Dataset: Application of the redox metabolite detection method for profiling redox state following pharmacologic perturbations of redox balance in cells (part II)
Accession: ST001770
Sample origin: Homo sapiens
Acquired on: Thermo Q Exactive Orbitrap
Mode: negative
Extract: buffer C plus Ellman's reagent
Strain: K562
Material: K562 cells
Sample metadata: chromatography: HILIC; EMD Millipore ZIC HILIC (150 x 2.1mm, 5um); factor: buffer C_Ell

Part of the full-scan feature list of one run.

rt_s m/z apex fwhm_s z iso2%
542 162.041 1.5e5 13 - -
542 133.014 1.3e5 32 - -
542 97.030 1.3e5 11 - -
542 311.912 1.2e5 8 - -
542 419.069 1.2e5 11 - -
542 522.105 1.1e5 8 - -
542 235.171 1.1e5 32 - -
542 678.139 9.9e4 11 - -
542 143.071 9.5e4 17 - -
542 137.987 9.1e4 19 - -
542 241.217 8.7e4 19 - -
542 408.060 8.2e4 9 - -
542 299.045 8.1e4 5 - -
542 300.120 7.8e4 11 - -
542 303.465 7.5e4 13 - -
542 399.042 7.2e4 9 - -
542 403.094 6.9e4 6 - -
542 297.153 6.8e4 19 - -
542 407.169 6.8e4 6 - -
542 562.058 6.6e4 6 - -
542 331.040 6.6e4 6 - -
543 227.104 2.8e5 12 1 -
543 523.099 2.1e5 10 1 -
543 663.151 1.6e5 12 - -
543 409.044 6.5e4 9 - -
544 288.076 7.1e5 5 - -
544 842.172 3.6e5 11 - -
544 381.032 3.5e5 11 1 -
544 122.033 2.7e5 32 - -
544 169.014 2.4e5 11 - -
544 435.079 2.2e5 15 1 -
544 287.017 2.1e5 10 1 -
544 129.092 2.1e5 39 - -
544 321.047 2.1e5 15 1 -
544 342.060 2.0e5 9 - -
544 493.125 2.0e5 9 1 -
544 698.083 1.7e5 10 1 -
544 313.062 1.7e5 18 1 -
544 210.034 1.7e5 21 - -
544 283.265 1.5e5 36 - -
